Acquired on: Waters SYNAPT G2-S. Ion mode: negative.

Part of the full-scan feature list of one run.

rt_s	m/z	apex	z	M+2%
685	704.594	5.6e2	-	-
685	647.462	5.3e2	-	-
686	801.531	7.6e2	-	-
686	943.607	6.3e2	-	-
686	743.510	4.0e2	-	-
686	892.467	3.6e2	-	-
687	584.524	9.4e2	1	-
687	895.569	7.6e2	-	-
687	858.511	7.5e2	-	-
687	825.544	6.3e2	-	-
687	904.530	5.4e2	-	-
687	846.481	5.4e2	-	-
687	693.503	5.3e2	-	-
687	803.619	5.3e2	-	-
687	692.541	4.2e2	-	-
687	678.599	3.9e2	-	-
687	353.200	3.9e2	-	-
687	887.471	3.8e2	-	-
687	773.492	3.3e2	-	-
688	807.520	8.8e2	-	-
688	682.596	8.7e2	-	-
688	833.430	7.3e2	-	-
688	663.448	6.7e2	-	-
688	821.540	6.6e2	-	-
688	664.588	6.4e2	-	-
688	667.406	5.2e2	-	-
688	493.372	4.3e2	-	-
689	782.558	8.1e2	-	-
689	636.592	6.0e2	-	-
689	873.549	4.7e2	-	-
689	538.519	4.3e2	-	-
689	525.282	4.0e2	-	-
689	832.445	3.8e2	-	-
689	818.444	3.5e2	-	-
689	678.439	3.4e2	-	-
690	785.525	9.8e2	-	-
690	931.605	5.8e2	-	-
690	877.563	3.0e2	-	-
690	624.556	2.9e2	-	-
691	682.627	9.1e2	-	-
691	766.552	4.4e2	-	-
692	860.593	7.1e2	-	-
692	841.447	6.1e2	-	-
692	751.510	5.8e2	-	-
694	777.520	1.1e3	-	-
694	666.403	9.3e2	-	-
694	694.636	7.2e2	-	-
694	676.587	7.1e2	-	-
694	750.536	6.0e2	-	-
694	798.598	4.2e2	-	-
694	829.429	3.3e2	-	-
694	823.520	3.1e2	-	-
695	843.673	1.5e3	-	-
695	876.677	5.2e2	-	-
695	737.521	4.6e2	-	-
695	712.565	3.5e2	-	-
695	813.565	3.2e2	-	-
696	775.512	6.9e2	-	-
696	802.570	6.3e2	-	-
696	944.614	4.5e2	-	-
697	752.530	4.5e2	-	-
697	724.484	4.4e2	-	-
697	785.540	4.1e2	-	-
697	857.508	3.9e2	-	-
697	879.650	3.4e2	-	-
697	835.438	2.9e2	-	-
698	807.409	7.0e2	-	-
698	780.548	3.8e2	-	-
698	704.520	3.7e2	-	-
698	465.394	3.5e2	-	-
698	808.618	3.4e2	-	-
698	860.572	3.0e2	-	-
699	943.598	9.3e2	-	-
699	845.429	6.1e2	-	-
699	800.589	2.8e2	-	-
700	809.547	6.4e2	-	-
700	772.527	6.0e2	-	-
700	269.213	5.7e2	-	-
700	719.532	4.7e2	-	-
700	755.523	3.7e2	-	-
700	816.554	3.1e2	-	-
700	829.485	3.0e2	-	-
700	799.540	2.9e2	-	-
701	782.563	6.4e2	-	-
701	757.539	5.2e2	-	-
701	806.580	4.2e2	-	-
701	295.228	3.9e2	-	-
701	850.547	3.7e2	-	-
701	664.463	2.3e2	-	-
702	890.638	8.1e2	-	-
702	791.437	5.2e2	-	-
703	692.517	5.7e2	-	-
703	886.607	4.2e2	-	-
703	917.540	3.8e2	-	-
703	891.453	3.2e2	-	-
703	790.598	3.1e2	-	-
703	877.677	2.7e2	-	-
705	794.512	8.4e2	-	-
705	752.515	4.7e2	-	-
705	795.563	4.1e2	-	-
705	678.494	4.1e2	-	-
705	833.436	4.0e2	-	-
705	848.563	3.6e2	-	-
705	849.442	3.4e2	-	-
705	841.451	3.1e2	-	-
705	816.427	3.0e2	-	-
705	701.494	2.6e2	-	-
706	708.491	1.1e3	-	-
706	769.546	6.7e2	-	-
706	749.494	6.5e2	-	-
706	845.422	4.6e2	-	-
706	702.510	4.3e2	-	-
706	725.492	3.8e2	-	-
706	961.609	3.7e2	-	-
706	735.478	3.5e2	-	-
707	694.475	9.4e2	-	-
707	911.564	6.3e2	-	-
707	828.569	3.9e2	-	-
707	800.577	3.8e2	-	-
707	732.613	3.6e2	-	-
707	802.526	3.5e2	-	-
707	692.618	2.8e2	-	-
707	690.604	2.1e2	-	-
708	692.495	9.9e2	-	-
708	863.558	5.8e2	-	-
708	817.433	5.4e2	-	-
708	773.582	4.4e2	-	-
708	818.457	3.8e2	-	-
708	805.428	3.7e2	-	-
708	706.464	3.1e2	-	-
708	821.545	3.0e2	-	-
708	880.510	2.4e2	-	-
708	847.562	2.2e2	-	-
709	791.524	6.9e2	-	-
709	695.466	4.5e2	-	-
709	721.470	3.8e2	-	-
709	779.541	2.7e2	-	-
710	785.451	4.1e2	-	-
710	770.564	3.7e2	-	-
710	733.533	3.2e2	-	-
710	905.665	2.8e2	-	-
710	805.532	2.2e2	-	-
710	727.515	2.2e2	-	-
711	500.277	6.7e2	-	-
711	880.654	5.2e2	-	-
711	692.517	4.7e2	-	-
711	771.506	3.2e2	-	-
711	813.559	2.9e2	-	-
711	772.539	2.7e2	-	-
711	397.367	2.6e2	-	-
711	784.546	2.3e2	-	-
712	761.517	8.7e2	-	-
712	397.221	5.6e2	-	-
712	842.455	3.5e2	-	-
712	841.444	3.4e2	-	-
712	805.554	3.2e2	-	-
712	858.678	2.4e2	-	-
712	722.473	2.1e2	-	-
712	841.513	2.1e2	-	-
713	776.556	5.5e2	-	-
713	777.516	4.9e2	-	-
713	638.568	4.6e2	-	-
713	890.455	3.8e2	-	-
713	706.507	3.6e2	-	-
713	821.532	3.4e2	-	-
713	780.583	3.3e2	-	-
713	758.539	3.2e2	-	-
713	814.546	2.8e2	-	-
713	727.528	2.6e2	-	-
713	818.514	2.5e2	-	-
713	823.574	2.4e2	-	-
713	507.385	2.3e2	-	-
714	724.490	5.8e2	-	-
714	652.586	5.6e2	-	-
714	795.524	5.0e2	-	-
714	806.553	3.8e2	-	-
714	792.418	3.7e2	-	-
714	469.256	3.0e2	-	-
714	693.500	2.8e2	-	-
714	845.433	2.8e2	-	-
714	744.485	2.7e2	-	-
714	875.466	2.6e2	-	-
714	797.557	2.3e2	-	-
716	843.674	8.1e2	-	-
716	777.413	6.4e2	-	-
716	740.637	4.4e2	1	-
716	739.496	4.2e2	-	-
716	891.636	3.1e2	-	-
716	777.546	2.9e2	-	-
717	944.607	1.1e3	-	-
717	718.546	7.5e2	-	-
717	299.258	6.1e2	-	-
717	674.548	3.3e2	-	-
717	869.552	2.8e2	-	-
717	697.475	2.7e2	-	-
718	844.685	1.4e3	-	-
718	694.633	1.3e3	1	-
718	730.611	1.1e3	1	-
718	591.441	1.1e3	-	-
718	890.690	8.6e2	1	-
